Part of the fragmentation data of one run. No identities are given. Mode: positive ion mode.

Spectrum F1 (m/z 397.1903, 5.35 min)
107.0523 : 0.01
109.0716 : 0.01
119.0544 : 0.01
133.0725 : 0.01
157.0753 : 0.01
159.0907 : 0.02
175.1256 : 0.01
327.2166 : 0.01
337.1659 : 0.34
338.1692 : 0.06
339.1794 : 0.04
340.1812 : 0.01
355.1783 : 0.01
397.1904 : 1.00

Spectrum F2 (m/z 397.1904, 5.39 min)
104.0750 : 0.05
145.0767 : 0.07
147.0889 : 0.06
148.9873 : 0.05
157.0821 : 0.05
159.0896 : 0.08
175.0910 : 0.04
264.9670 : 0.04
327.2145 : 0.05
337.1641 : 0.32
338.1691 : 0.08
339.1826 : 0.68
340.1879 : 0.07
397.1896 : 1.00

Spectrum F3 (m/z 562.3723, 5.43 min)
72.9921 : 0.01
86.0608 : 0.02
104.0747 : 0.71
105.0767 : 0.03
132.0728 : 0.24
133.0739 : 0.02
325.2022 : 0.01
562.3730 : 1.00

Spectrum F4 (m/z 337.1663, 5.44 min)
93.0358 : 0.05
105.0373 : 0.03
111.0512 : 0.03
123.0508 : 0.04
131.0547 : 0.04
133.0728 : 0.05
145.0761 : 0.07
151.0849 : 0.03
165.0663 : 0.03
173.1101 : 0.03
183.0926 : 0.04
187.0895 : 0.04
213.1425 : 0.03
337.1658 : 1.00

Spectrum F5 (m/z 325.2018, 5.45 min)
91.0194 : 0.11
109.0711 : 0.07
119.0546 : 0.10
133.0706 : 0.08
135.0842 : 0.07
145.0749 : 0.13
147.0912 : 0.08
157.0764 : 0.09
158.9007 : 0.08
180.0753 : 0.07
181.0760 : 0.07
207.0946 : 0.09
323.1872 : 0.10
325.2025 : 1.00

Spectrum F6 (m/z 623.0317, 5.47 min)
289.9294 : 0.05
331.9428 : 0.09
351.9502 : 0.08
393.9625 : 0.16
413.9675 : 0.10
415.9657 : 0.09
455.9818 : 0.14
457.9779 : 0.05
475.9880 : 0.17
477.9844 : 0.29
540.0032 : 0.83
541.0058 : 0.08
558.0156 : 0.29
623.0319 : 1.00

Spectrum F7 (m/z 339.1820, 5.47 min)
93.0359 : 0.11
107.0505 : 0.06
111.0501 : 0.05
145.0787 : 0.04
159.0518 : 0.04
173.1077 : 0.05
187.0891 : 0.04
191.0464 : 0.04
195.0435 : 0.03
252.1798 : 0.04
296.2832 : 0.03
337.1772 : 0.04
339.1841 : 1.00

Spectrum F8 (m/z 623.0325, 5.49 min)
289.9302 : 0.06
325.2050 : 0.05
331.9422 : 0.09
351.9489 : 0.06
393.9634 : 0.17
413.9691 : 0.13
415.9648 : 0.10
455.9822 : 0.16
475.9879 : 0.17
477.9849 : 0.33
540.0040 : 0.81
541.0061 : 0.09
558.0152 : 0.26
623.0323 : 1.00

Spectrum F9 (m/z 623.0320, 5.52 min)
289.9307 : 0.06
325.2019 : 0.76
331.9430 : 0.09
351.9498 : 0.07
393.9615 : 0.19
413.9691 : 0.11
415.9647 : 0.12
455.9819 : 0.15
475.9875 : 0.16
477.9840 : 0.34
540.0038 : 0.85
541.0057 : 0.10
558.0147 : 0.24
623.0314 : 1.00

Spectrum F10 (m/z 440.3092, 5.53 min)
83.0496 : 0.03
90.9435 : 0.03
140.0403 : 0.03
154.9824 : 0.07
266.2683 : 1.00
267.2710 : 0.25
284.2815 : 0.22
364.2473 : 0.05
374.2937 : 0.06
375.3077 : 0.03
376.3115 : 0.06
383.2085 : 0.03
420.2770 : 0.05
438.2958 : 0.14

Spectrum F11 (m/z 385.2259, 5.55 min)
84.9249 : 0.05
93.0341 : 0.04
105.0370 : 0.06
131.0572 : 0.05
133.0723 : 0.08
145.0751 : 0.04
157.0765 : 0.05
323.1851 : 0.10
325.2005 : 0.41
326.2043 : 0.09
341.1662 : 0.09
359.1817 : 0.17
383.2093 : 0.34
385.2252 : 1.00

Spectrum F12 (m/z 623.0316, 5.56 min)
322.1938 : 0.05
325.2020 : 1.00
326.2059 : 0.07
331.9432 : 0.03
393.9617 : 0.06
413.9691 : 0.03
415.9661 : 0.03
455.9814 : 0.05
475.9897 : 0.06
477.9851 : 0.10
540.0034 : 0.28
541.0080 : 0.03
558.0153 : 0.08
623.0310 : 0.33

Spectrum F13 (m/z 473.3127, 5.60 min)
189.0817 : 0.03
198.0876 : 0.02
313.1881 : 0.04
313.6894 : 0.02
322.1935 : 1.00
322.6953 : 0.53
323.1964 : 0.12
324.1905 : 0.02
331.1990 : 0.37
331.7008 : 0.20
332.2025 : 0.04
341.1677 : 0.05
359.1792 : 0.08
377.1912 : 0.03

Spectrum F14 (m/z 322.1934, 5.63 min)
81.0341 : 0.11
105.0369 : 0.13
107.0536 : 0.20
119.0547 : 0.18
121.0709 : 0.15
133.0731 : 0.11
135.0894 : 0.12
145.0737 : 0.13
171.0689 : 0.38
180.0748 : 1.00
189.0812 : 0.97
198.0876 : 0.21
291.1115 : 0.14
322.1932 : 0.95

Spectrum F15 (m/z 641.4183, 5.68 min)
264.2527 : 0.02
323.1844 : 0.03
325.2023 : 0.39
326.2061 : 0.08
327.2148 : 0.02
339.1819 : 1.00
340.1855 : 0.23
341.1928 : 0.06
502.4971 : 0.02
520.5033 : 0.02

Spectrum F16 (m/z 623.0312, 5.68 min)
323.1862 : 0.12
325.2019 : 0.73
331.9419 : 0.09
351.9520 : 0.07
393.9629 : 0.15
413.9687 : 0.11
415.9640 : 0.12
455.9812 : 0.16
475.9877 : 0.20
477.9844 : 0.32
540.0045 : 0.85
541.0064 : 0.10
558.0145 : 0.27
623.0315 : 1.00

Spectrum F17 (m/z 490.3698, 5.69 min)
86.0611 : 0.01
104.0745 : 0.62
105.0778 : 0.03
132.0733 : 0.19
133.0773 : 0.02
252.1269 : 0.01
313.2611 : 0.01
490.3696 : 1.00

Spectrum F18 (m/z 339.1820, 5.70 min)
91.0184 : 0.03
93.0369 : 0.02
95.0526 : 0.04
105.0367 : 0.05
107.0534 : 0.02
131.0578 : 0.03
133.0691 : 0.02
151.0860 : 0.02
152.0364 : 0.03
179.0141 : 0.02
189.1010 : 0.02
213.1440 : 0.02
241.1414 : 0.02
339.1823 : 1.00

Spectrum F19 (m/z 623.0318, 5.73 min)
323.1855 : 0.07
325.2017 : 0.09
331.9422 : 0.10
393.9622 : 0.19
413.9702 : 0.13
415.9657 : 0.11
455.9809 : 0.15
457.9779 : 0.06
475.9877 : 0.20
477.9849 : 0.30
540.0038 : 0.80
541.0054 : 0.08
558.0152 : 0.25
623.0323 : 1.00

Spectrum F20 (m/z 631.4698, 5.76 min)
323.1894 : 0.01
325.2018 : 0.68
326.2053 : 0.21
327.2174 : 1.00
328.2206 : 0.22
329.2282 : 0.05

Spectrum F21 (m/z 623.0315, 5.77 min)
154.9851 : 0.07
325.2018 : 1.00
326.2060 : 0.07
331.9418 : 0.06
393.9610 : 0.09
413.9696 : 0.06
415.9632 : 0.06
455.9818 : 0.08
475.9871 : 0.08
477.9845 : 0.16
540.0034 : 0.45
541.0062 : 0.05
558.0162 : 0.14
623.0309 : 0.56

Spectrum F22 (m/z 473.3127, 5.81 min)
189.0814 : 0.03
198.0872 : 0.03
313.1872 : 0.05
313.6892 : 0.03
322.1933 : 1.00
322.6951 : 0.51
323.1967 : 0.11
331.1992 : 0.38
331.7007 : 0.20
332.2021 : 0.04
341.1682 : 0.07
359.1793 : 0.11
360.1836 : 0.03
377.1910 : 0.03

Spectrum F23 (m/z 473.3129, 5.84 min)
189.0812 : 0.09
198.0882 : 0.05
313.1878 : 0.06
314.1947 : 0.14
314.6982 : 0.04
322.1935 : 1.00
322.6959 : 0.48
323.1978 : 0.20
331.1992 : 0.42
331.7002 : 0.20
341.1675 : 0.13
342.7065 : 0.04
359.1792 : 0.21
377.1895 : 0.06

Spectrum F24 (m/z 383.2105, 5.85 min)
109.0700 : 0.04
111.0487 : 0.03
119.0541 : 0.06
131.0571 : 0.05
135.0946 : 0.03
147.0909 : 0.03
159.0905 : 0.06
321.1689 : 0.04
323.1862 : 0.47
324.1887 : 0.09
325.2021 : 0.18
341.1805 : 0.05
359.1826 : 0.05
383.2089 : 1.00

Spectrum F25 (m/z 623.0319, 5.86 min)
289.9312 : 0.06
325.2020 : 0.78
326.2067 : 0.06
331.9413 : 0.09
393.9621 : 0.17
413.9686 : 0.12
415.9644 : 0.10
455.9821 : 0.16
475.9890 : 0.16
477.9844 : 0.29
540.0037 : 0.79
541.0059 : 0.08
558.0140 : 0.25
623.0319 : 1.00

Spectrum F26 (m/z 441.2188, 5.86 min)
107.0523 : 0.07
115.0560 : 0.19
135.0875 : 0.08
140.0431 : 0.07
147.0889 : 0.11
157.0766 : 0.06
321.1706 : 0.08
322.1725 : 0.09
325.2013 : 0.13
341.1706 : 0.07
359.1776 : 0.07
381.1927 : 1.00
382.1982 : 0.15
383.2089 : 0.10

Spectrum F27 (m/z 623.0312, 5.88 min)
289.9284 : 0.06
325.2017 : 0.50
331.9422 : 0.10
351.9488 : 0.07
393.9630 : 0.18
413.9703 : 0.11
415.9650 : 0.12
455.9822 : 0.18
475.9885 : 0.18
477.9845 : 0.31
540.0032 : 0.84
541.0026 : 0.09
558.0137 : 0.30
623.0318 : 1.00

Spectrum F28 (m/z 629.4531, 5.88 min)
323.1888 : 0.02
325.2020 : 1.00
326.2056 : 0.23
327.2175 : 0.37
328.2201 : 0.08

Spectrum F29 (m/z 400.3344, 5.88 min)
83.0506 : 0.04
84.9929 : 0.98
85.9972 : 0.06
133.0777 : 0.04
144.0746 : 0.13
145.0769 : 0.05
239.2171 : 0.04
283.2470 : 0.04
339.1794 : 0.05
341.1974 : 0.05
341.2575 : 0.22
342.2605 : 0.05
343.1830 : 0.06
400.3346 : 1.00

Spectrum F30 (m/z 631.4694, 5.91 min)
325.2020 : 0.23
326.2052 : 0.05
327.2177 : 1.00
328.2213 : 0.23
329.2263 : 0.03
345.2295 : 0.02

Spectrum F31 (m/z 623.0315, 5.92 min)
323.1863 : 0.19
325.2019 : 0.06
327.2184 : 0.05
331.9420 : 0.08
393.9621 : 0.15
413.9693 : 0.11
415.9642 : 0.10
455.9811 : 0.14
475.9882 : 0.16
477.9849 : 0.29
540.0036 : 0.78
541.0034 : 0.09
558.0136 : 0.23
623.0311 : 1.00

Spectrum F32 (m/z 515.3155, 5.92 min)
93.0366 : 0.02
104.0734 : 0.08
184.0478 : 0.03
223.0164 : 0.03
322.1963 : 0.03
327.2182 : 0.04
341.1829 : 0.03
343.1853 : 0.05
361.1996 : 0.03
403.2002 : 0.02
457.2669 : 0.03
460.3354 : 0.03
513.3148 : 0.02
515.3167 : 1.00

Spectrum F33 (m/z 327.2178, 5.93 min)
91.0196 : 0.05
93.0352 : 0.03
107.0533 : 0.04
119.0550 : 0.04
121.0705 : 0.05
135.0903 : 0.05
159.0923 : 0.06
173.1104 : 0.03
181.0788 : 0.03
187.1270 : 0.03
199.1224 : 0.04
213.1458 : 0.05
325.2008 : 0.57
327.2173 : 1.00

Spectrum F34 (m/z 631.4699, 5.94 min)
323.1864 : 0.07
324.1893 : 0.06
325.2019 : 0.57
326.2051 : 0.14
327.2175 : 1.00
328.2218 : 0.21
329.2265 : 0.04
345.2285 : 0.02

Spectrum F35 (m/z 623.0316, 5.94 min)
323.1867 : 0.30
325.2019 : 0.10
331.9420 : 0.09
351.9497 : 0.06
393.9604 : 0.14
413.9695 : 0.10
415.9661 : 0.09
455.9833 : 0.15
475.9888 : 0.15
477.9847 : 0.29
540.0033 : 0.76
541.0060 : 0.09
558.0157 : 0.26
623.0323 : 1.00

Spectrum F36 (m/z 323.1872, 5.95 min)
107.0551 : 0.31
119.0564 : 0.20
121.0714 : 0.18
122.0731 : 0.12
131.0618 : 0.10
135.0516 : 0.12
145.0730 : 0.10
146.0805 : 0.09
155.0558 : 0.10
175.1237 : 0.14
180.0765 : 0.24
189.0812 : 0.23
245.0953 : 0.10
323.1864 : 1.00

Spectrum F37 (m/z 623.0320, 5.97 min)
323.1881 : 0.15
325.2027 : 0.09
331.9417 : 0.11
351.9493 : 0.07
393.9628 : 0.19
413.9690 : 0.10
415.9638 : 0.10
455.9835 : 0.17
475.9889 : 0.17
477.9851 : 0.30
540.0037 : 0.84
541.0070 : 0.07
558.0159 : 0.28
623.0309 : 1.00

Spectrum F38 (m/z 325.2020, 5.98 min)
95.0515 : 0.04
107.0521 : 0.03
119.0568 : 0.04
133.0724 : 0.03
145.0706 : 0.03
161.1035 : 0.02
171.0931 : 0.03
180.0752 : 0.04
181.0854 : 0.02
189.0799 : 0.03
269.2045 : 0.03
293.1300 : 0.02
323.1877 : 0.05
325.2014 : 1.00

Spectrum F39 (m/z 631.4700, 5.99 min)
323.1844 : 0.01
324.1892 : 0.01
325.2021 : 0.78
326.2059 : 0.19
327.2174 : 1.00
328.2211 : 0.22
329.2256 : 0.04
343.1828 : 0.02
345.2303 : 0.02

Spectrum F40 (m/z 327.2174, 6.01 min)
81.0309 : 0.11
131.0573 : 0.09
147.0903 : 0.05
157.0773 : 0.07
159.0910 : 0.14
161.1067 : 0.07
171.0905 : 0.08
173.1061 : 0.05
181.0847 : 0.06
199.1268 : 0.06
289.1340 : 0.08
307.1461 : 0.10
325.2010 : 1.00
327.2159 : 0.78

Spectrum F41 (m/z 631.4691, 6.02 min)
324.1899 : 0.01
325.2026 : 0.55
326.2053 : 0.14
327.2173 : 1.00
328.2216 : 0.24
329.2288 : 0.05
345.2264 : 0.01

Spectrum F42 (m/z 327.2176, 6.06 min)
95.0504 : 0.07
119.0551 : 0.06
121.0705 : 0.07
123.0876 : 0.05
145.0733 : 0.10
147.0560 : 0.04
159.0914 : 0.08
162.0663 : 0.04
185.1073 : 0.06
197.1107 : 0.06
213.1461 : 0.05
325.2015 : 0.32
325.3167 : 0.12
327.2173 : 1.00

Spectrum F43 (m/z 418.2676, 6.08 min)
119.0566 : 0.07
150.0613 : 0.08
159.0917 : 0.08
218.1341 : 0.38
219.1301 : 0.07
291.1472 : 0.06
327.2081 : 0.08
343.1847 : 0.32
354.2674 : 0.40
355.2764 : 0.10
361.1967 : 0.16
407.2038 : 0.07
416.2130 : 0.10
418.2666 : 1.00

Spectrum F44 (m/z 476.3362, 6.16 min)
124.9620 : 0.10
172.0769 : 0.34
181.0833 : 1.00
190.0894 : 0.21
215.1003 : 0.12
224.1063 : 0.14
324.2089 : 0.40
324.3166 : 0.12
324.7103 : 0.22
343.1837 : 0.62
344.1863 : 0.16
361.1942 : 0.28
416.2157 : 0.09
473.2820 : 0.13

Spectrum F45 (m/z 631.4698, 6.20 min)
325.2019 : 0.21
326.2041 : 0.05
327.2176 : 1.00
328.2213 : 0.23
329.2273 : 0.02
345.2296 : 0.01

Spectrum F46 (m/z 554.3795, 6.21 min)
86.0613 : 0.08
104.0742 : 0.60
124.9699 : 0.21
166.0381 : 0.04
181.0031 : 0.30
184.0512 : 0.27
224.0862 : 0.25
240.0822 : 0.51
241.0853 : 0.06
258.0940 : 1.00
259.0956 : 0.11
520.3712 : 0.43
521.3770 : 0.14
522.3834 : 0.05

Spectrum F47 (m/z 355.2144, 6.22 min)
93.0378 : 0.03
98.9425 : 0.01
105.0390 : 0.02
119.0550 : 0.02
143.0575 : 0.03
147.0930 : 0.02
157.0709 : 0.02
161.1072 : 0.02
193.0846 : 0.02
197.0257 : 0.02
230.1178 : 0.02
344.1780 : 0.01
353.1982 : 0.05
355.2142 : 1.00

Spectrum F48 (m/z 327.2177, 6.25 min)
91.0216 : 0.13
95.0510 : 0.09
105.0406 : 0.08
107.0523 : 0.15
131.0550 : 0.08
143.0566 : 0.08
145.0734 : 0.15
149.0670 : 0.08
174.1147 : 0.09
185.1112 : 0.08
199.1283 : 0.11
269.2202 : 0.13
325.1997 : 0.32
327.2176 : 1.00

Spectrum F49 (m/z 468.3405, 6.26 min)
98.9502 : 0.40
141.9985 : 0.16
154.9848 : 0.29
172.9977 : 0.23
294.3024 : 1.00
295.3039 : 0.30
312.3140 : 0.20
327.3139 : 0.16
328.3153 : 0.08
392.2839 : 0.09
407.1615 : 0.15
425.2960 : 0.11
448.3107 : 0.08
466.3233 : 0.12

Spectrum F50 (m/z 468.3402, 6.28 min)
84.0450 : 0.01
98.9516 : 0.03
141.9980 : 0.01
154.9845 : 0.06
294.3018 : 1.00
295.3053 : 0.22
296.3083 : 0.02
312.3138 : 0.24
313.3163 : 0.05
392.2836 : 0.05
393.2916 : 0.01
448.3114 : 0.05
449.3155 : 0.01
466.3249 : 0.08

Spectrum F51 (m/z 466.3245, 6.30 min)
84.0450 : 0.02
98.9508 : 0.02
154.9846 : 0.06
294.3020 : 1.00
295.3054 : 0.26
296.3084 : 0.02
312.3134 : 0.24
313.3170 : 0.06
392.2841 : 0.06
393.2886 : 0.02
448.3129 : 0.06
449.3152 : 0.01
466.3242 : 0.09

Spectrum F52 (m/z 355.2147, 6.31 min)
119.0551 : 0.04
133.0733 : 0.02
169.0803 : 0.02
173.1031 : 0.03
179.9993 : 0.02
189.1076 : 0.03
191.1234 : 0.03
209.1218 : 0.03
250.0576 : 0.02
353.2029 : 0.12
355.2152 : 1.00

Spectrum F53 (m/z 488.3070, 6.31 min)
120.9365 : 0.09
145.9711 : 0.09
176.9691 : 0.47
177.9737 : 0.03
194.9832 : 0.05
294.3036 : 0.03
365.2931 : 0.04
427.2511 : 0.09
445.2629 : 1.00
446.2661 : 0.28
447.2784 : 0.12
479.2419 : 0.05
485.3047 : 0.04
488.3100 : 0.05

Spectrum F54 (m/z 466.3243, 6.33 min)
98.9514 : 0.03
104.0747 : 0.01
154.9843 : 0.09
294.3020 : 1.00
295.3052 : 0.32
296.3085 : 0.04
312.3131 : 0.27
313.3164 : 0.07
392.2835 : 0.08
448.3133 : 0.06
449.3148 : 0.02
463.2348 : 0.09
464.2310 : 0.20
466.3238 : 0.10

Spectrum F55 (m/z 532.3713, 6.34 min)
86.0608 : 0.04
104.0745 : 0.21
105.0773 : 0.01
146.9550 : 0.06
184.0501 : 0.04
212.0328 : 0.01
429.2679 : 0.02
473.2956 : 1.00
474.2982 : 0.27
475.3033 : 0.05
492.3782 : 0.02
532.3703 : 0.15

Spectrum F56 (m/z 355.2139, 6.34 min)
104.0721 : 0.08
147.0922 : 0.05
154.9143 : 0.04
166.0707 : 0.03
186.1151 : 0.04
192.9430 : 0.03
228.9601 : 0.05
230.1219 : 0.04
275.1588 : 0.04
283.1762 : 0.04
315.1544 : 0.12
346.1747 : 0.04
353.1998 : 0.11
355.2122 : 1.00

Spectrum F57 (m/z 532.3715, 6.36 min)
86.0606 : 0.04
104.0747 : 0.25
105.0782 : 0.02
146.9547 : 0.06
162.9226 : 0.01
184.0515 : 0.02
429.2676 : 0.02
473.2956 : 1.00
474.2992 : 0.26
475.3021 : 0.04
500.3259 : 0.01
532.3712 : 0.14

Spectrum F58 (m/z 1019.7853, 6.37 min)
104.0747 : 0.19
105.0786 : 0.02
184.0496 : 0.02
315.1474 : 0.01
473.2964 : 0.02
510.3890 : 1.00
511.3919 : 0.32
512.3981 : 0.05
524.4006 : 0.02
532.3718 : 0.05
533.3762 : 0.02
613.4935 : 0.01
1019.7831 : 0.12

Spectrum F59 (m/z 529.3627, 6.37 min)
86.0610 : 0.04
104.0746 : 0.22
105.0778 : 0.01
146.9551 : 0.03
336.6569 : 0.01
429.2695 : 0.01
473.2957 : 1.00
474.2981 : 0.16
475.3029 : 0.01
492.3780 : 0.02
499.8255 : 0.03
500.3255 : 0.02
529.3628 : 0.03

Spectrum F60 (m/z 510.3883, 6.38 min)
86.0610 : 0.13
98.9504 : 0.02
104.0744 : 1.00
105.0776 : 0.06
124.9703 : 0.22
166.0380 : 0.04
181.0034 : 0.01
184.0507 : 0.79
185.0541 : 0.04
492.3773 : 0.01
508.3724 : 0.01
510.3884 : 0.51

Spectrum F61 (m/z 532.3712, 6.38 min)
86.0610 : 0.04
104.0742 : 0.21
146.9553 : 0.06
184.0501 : 0.01
429.2670 : 0.02
471.2763 : 0.01
473.2951 : 1.00
474.2995 : 0.26
475.3022 : 0.04
532.3720 : 0.17

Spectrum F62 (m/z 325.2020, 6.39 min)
79.0174 : 0.06
93.0338 : 0.07
95.0526 : 0.11
104.0732 : 0.07
105.0375 : 0.06
107.0544 : 0.06
119.0564 : 0.13
121.0716 : 0.06
149.0680 : 0.08
184.0519 : 0.07
199.1242 : 0.09
202.9916 : 0.05
311.1615 : 0.06
325.2028 : 1.00

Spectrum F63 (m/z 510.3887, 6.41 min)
86.0609 : 0.13
98.9512 : 0.01
104.0744 : 1.00
105.0782 : 0.05
124.9703 : 0.23
166.0382 : 0.04
181.0037 : 0.01
184.0508 : 0.78
185.0535 : 0.06
492.3755 : 0.01
508.3727 : 0.01
510.3884 : 0.55

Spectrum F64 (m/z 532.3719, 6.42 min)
86.0613 : 0.05
104.0743 : 0.22
121.0701 : 0.01
145.0755 : 0.01
146.9557 : 0.06
184.0511 : 0.02
345.1656 : 0.01
429.2665 : 0.03
431.2661 : 0.01
471.2761 : 0.02
473.2948 : 1.00
474.2969 : 0.24
475.3069 : 0.04
530.3596 : 0.01

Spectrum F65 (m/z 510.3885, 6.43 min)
86.0612 : 0.10
104.0744 : 1.00
105.0780 : 0.04
124.9703 : 0.21
166.0380 : 0.04
181.0026 : 0.01
184.0507 : 0.76
185.0535 : 0.04
492.3771 : 0.01
508.3689 : 0.02
510.3883 : 0.51

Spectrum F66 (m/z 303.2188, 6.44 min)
93.0356 : 0.58
95.0519 : 0.56
105.0376 : 0.75
107.0530 : 0.92
119.0550 : 0.85
121.0713 : 0.73
131.0574 : 0.55
133.0723 : 0.94
145.0744 : 1.00
147.0899 : 0.50
157.0753 : 0.54
159.0902 : 0.63
173.0726 : 0.62
187.1258 : 0.51

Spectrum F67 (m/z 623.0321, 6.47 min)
323.1859 : 1.00
324.1900 : 0.19
325.2020 : 0.31
327.2169 : 0.07
331.9417 : 0.08
341.1976 : 0.23
393.9628 : 0.13
415.9661 : 0.09
455.9821 : 0.09
475.9889 : 0.12
477.9846 : 0.22
540.0034 : 0.60
558.0148 : 0.20
623.0316 : 0.74

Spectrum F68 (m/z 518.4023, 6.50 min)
86.0614 : 0.02
104.0744 : 0.50
105.0787 : 0.04
132.0732 : 0.17
133.0759 : 0.02
136.8628 : 0.01
178.0838 : 0.01
252.1292 : 0.01
341.1738 : 0.01
341.2906 : 0.01
500.3904 : 0.01
518.4023 : 1.00

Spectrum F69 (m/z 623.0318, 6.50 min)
325.2011 : 0.08
331.9425 : 0.09
351.9512 : 0.06
393.9627 : 0.19
413.9695 : 0.12
415.9657 : 0.10
455.9827 : 0.15
457.9787 : 0.05
475.9901 : 0.19
477.9848 : 0.33
540.0035 : 0.88
541.0051 : 0.10
558.0151 : 0.30
623.0316 : 1.00

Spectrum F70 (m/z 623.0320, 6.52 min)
289.9286 : 0.06
331.9424 : 0.09
351.9491 : 0.05
393.9618 : 0.15
402.2907 : 0.06
413.9706 : 0.07
415.9648 : 0.06
455.9831 : 0.13
475.9906 : 0.16
477.9849 : 0.30
540.0034 : 0.73
541.0081 : 0.08
558.0144 : 0.25
623.0317 : 1.00

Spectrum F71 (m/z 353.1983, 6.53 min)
109.0688 : 0.08
131.0615 : 0.07
165.0645 : 0.09
229.0552 : 0.08
247.9169 : 0.07
281.2017 : 0.17
291.1444 : 0.08
297.1942 : 0.14
299.2088 : 0.17
309.1613 : 0.16
312.8867 : 0.06
315.2163 : 0.18
317.2284 : 0.20
353.1962 : 1.00

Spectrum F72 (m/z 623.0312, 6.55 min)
289.9298 : 0.04
331.9417 : 0.09
351.9500 : 0.05
353.9444 : 0.04
393.9623 : 0.16
413.9690 : 0.10
415.9649 : 0.10
455.9821 : 0.14
475.9882 : 0.17
477.9848 : 0.31
540.0032 : 0.88
541.0045 : 0.08
558.0148 : 0.25
623.0318 : 1.00

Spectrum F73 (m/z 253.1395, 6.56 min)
81.0312 : 0.37
86.0246 : 0.77
107.0523 : 0.46
109.0677 : 0.48
119.0553 : 0.45
123.0914 : 0.41
133.0735 : 1.00
135.0862 : 0.30
137.1051 : 0.34
147.0883 : 0.68
161.1063 : 0.35
212.2176 : 0.62
217.1792 : 0.45
251.1066 : 0.60

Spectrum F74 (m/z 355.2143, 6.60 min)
98.9415 : 0.02
105.0378 : 0.04
107.0539 : 0.02
119.0556 : 0.02
129.0425 : 0.02
131.0549 : 0.03
149.0717 : 0.02
197.1226 : 0.02
220.9165 : 0.02
230.1236 : 0.02
242.0954 : 0.02
341.1523 : 0.02
353.1978 : 0.03
355.2144 : 1.00

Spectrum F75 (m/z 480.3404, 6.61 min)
98.0625 : 0.07
98.9501 : 0.05
141.9998 : 0.02
154.9842 : 0.05
172.9961 : 0.04
184.0519 : 0.01
308.3185 : 1.00
309.3220 : 0.28
310.3264 : 0.02
315.1508 : 0.01
326.3304 : 0.19
327.3345 : 0.04
462.3279 : 0.02
480.3382 : 0.10

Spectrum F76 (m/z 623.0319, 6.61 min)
289.9291 : 0.06
331.9423 : 0.08
351.9510 : 0.06
393.9633 : 0.19
413.9689 : 0.10
415.9668 : 0.10
455.9833 : 0.16
457.9770 : 0.04
475.9891 : 0.18
477.9846 : 0.28
540.0039 : 0.82
541.0073 : 0.09
558.0153 : 0.25
623.0320 : 1.00

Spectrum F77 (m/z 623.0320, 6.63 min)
290.9152 : 0.04
331.9427 : 0.08
351.9480 : 0.08
393.9640 : 0.17
413.9693 : 0.11
415.9673 : 0.10
455.9823 : 0.16
457.9797 : 0.06
475.9896 : 0.19
477.9841 : 0.30
540.0035 : 0.80
541.0046 : 0.11
558.0143 : 0.30
623.0328 : 1.00

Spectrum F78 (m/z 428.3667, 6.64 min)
84.9928 : 0.71
85.9965 : 0.03
95.0516 : 0.01
109.0692 : 0.01
137.1037 : 0.01
144.0741 : 0.10
145.0776 : 0.01
267.2513 : 0.05
285.2637 : 0.01
311.2800 : 0.02
367.1788 : 0.01
369.2905 : 0.19
370.2935 : 0.03
428.3668 : 1.00

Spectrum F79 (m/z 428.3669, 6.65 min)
84.9928 : 0.88
85.9964 : 0.05
95.0518 : 0.01
109.0699 : 0.01
144.0744 : 0.13
145.0784 : 0.02
267.2516 : 0.04
285.2646 : 0.02
367.1768 : 0.01
369.2902 : 0.19
370.2937 : 0.05
428.3667 : 1.00

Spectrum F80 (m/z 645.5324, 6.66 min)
262.2395 : 0.07
264.2531 : 0.67
265.2551 : 0.15
280.2489 : 0.28
281.2523 : 0.07
327.2183 : 0.13
341.1965 : 0.10
500.4811 : 0.15
502.4959 : 0.88
503.4975 : 0.35
518.4893 : 0.13
520.5059 : 1.00
521.5085 : 0.29
522.5131 : 0.10

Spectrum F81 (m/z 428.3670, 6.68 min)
83.0496 : 0.01
84.9927 : 1.00
85.0655 : 0.01
85.9966 : 0.04
95.0513 : 0.02
109.0691 : 0.02
144.0750 : 0.15
145.0781 : 0.01
267.2534 : 0.06
285.2651 : 0.01
369.2902 : 0.19
370.2937 : 0.03
428.3666 : 0.90

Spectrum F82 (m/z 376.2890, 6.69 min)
84.0444 : 0.04
91.9911 : 0.02
98.0621 : 0.01
106.0094 : 0.01
294.3017 : 0.44
295.3041 : 0.08
296.3049 : 0.01
330.2807 : 1.00
331.2839 : 0.18
332.2782 : 0.29
333.2811 : 0.02
376.2881 : 0.01

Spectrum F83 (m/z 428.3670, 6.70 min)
83.0490 : 0.01
84.9926 : 1.00
85.0669 : 0.01
85.9966 : 0.04
95.0510 : 0.04
97.0684 : 0.01
109.0705 : 0.02
144.0736 : 0.10
267.2518 : 0.03
343.1818 : 0.01
367.1791 : 0.04
369.2918 : 0.20
370.2968 : 0.05
428.3661 : 0.97

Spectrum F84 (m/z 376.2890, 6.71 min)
84.0455 : 0.06
91.9913 : 0.04
106.0089 : 0.02
294.3021 : 0.43
295.3052 : 0.08
330.2809 : 1.00
331.2839 : 0.14
332.2785 : 0.28
333.2812 : 0.03

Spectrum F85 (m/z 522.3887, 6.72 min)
86.0612 : 0.10
104.0747 : 0.55
105.0769 : 0.04
124.9704 : 0.33
166.0379 : 0.06
181.0039 : 0.23
184.0502 : 0.75
185.0553 : 0.09
240.0808 : 0.18
241.0829 : 0.03
262.9042 : 0.03
519.2576 : 0.09
520.2586 : 0.06
522.3887 : 1.00

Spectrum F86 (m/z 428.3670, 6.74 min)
84.9930 : 0.91
85.9963 : 0.05
107.0510 : 0.03
123.0847 : 0.03
144.0752 : 0.21
145.0773 : 0.03
267.2562 : 0.05
285.2658 : 0.03
343.1869 : 0.04
359.1876 : 0.04
367.1827 : 0.07
369.2907 : 0.24
370.2933 : 0.05
428.3668 : 1.00

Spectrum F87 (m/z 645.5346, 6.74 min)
262.2354 : 0.13
264.2523 : 0.87
265.2566 : 0.11
280.2485 : 0.31
327.2168 : 0.12
341.1693 : 0.35
500.4766 : 0.14
502.4955 : 1.00
503.4981 : 0.45
504.5020 : 0.08
518.4907 : 0.09
520.5051 : 0.94
521.5098 : 0.47
522.5170 : 0.11

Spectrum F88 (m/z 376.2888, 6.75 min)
83.0501 : 0.02
84.0449 : 0.05
105.0398 : 0.02
121.0354 : 0.03
159.0864 : 0.01
294.3022 : 0.36
295.3067 : 0.04
330.2811 : 1.00
331.2833 : 0.14
332.2790 : 0.28
333.2820 : 0.03
341.1649 : 0.02
342.1781 : 0.02
374.1852 : 0.02

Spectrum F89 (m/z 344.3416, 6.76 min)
74.0223 : 1.00
93.0353 : 0.38
105.0373 : 0.25
119.0563 : 0.20
121.0719 : 0.24
135.0879 : 0.23
147.0891 : 0.24
149.0702 : 0.24
159.0903 : 0.33
163.9534 : 0.20
173.1091 : 0.22
187.1248 : 0.25
342.1715 : 0.33
344.3404 : 0.87

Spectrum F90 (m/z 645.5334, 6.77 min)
262.2360 : 0.16
264.2529 : 0.83
265.2556 : 0.17
280.2485 : 0.34
327.2137 : 0.11
341.1703 : 0.11
341.1970 : 0.13
500.4798 : 0.11
502.4932 : 0.88
503.4978 : 0.37
518.4894 : 0.16
520.5057 : 1.00
521.5087 : 0.36
522.5165 : 0.09

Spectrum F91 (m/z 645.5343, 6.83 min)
104.0744 : 0.15
262.2369 : 0.13
264.2529 : 0.76
265.2550 : 0.13
280.2484 : 0.34
281.2516 : 0.09
500.4799 : 0.20
501.4837 : 0.08
502.4947 : 1.00
503.4976 : 0.47
518.4864 : 0.15
520.5067 : 0.91
521.5074 : 0.38
522.5162 : 0.09

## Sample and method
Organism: Sarcophyton glaucum
Instrument: maXis
Study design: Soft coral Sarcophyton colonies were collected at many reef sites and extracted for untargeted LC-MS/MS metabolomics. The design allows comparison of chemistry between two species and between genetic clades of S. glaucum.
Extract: dichloromethane-methanol (1:1)
Material: soft coral tissue, dried
Method: C18 reverse phase, ESI positive, maXis
Latitude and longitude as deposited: 7.08 N, 134.26 E
Genotype: clade F
Dataset: Sarcophyton coral samples from Palau
Keywords: coral
Accession: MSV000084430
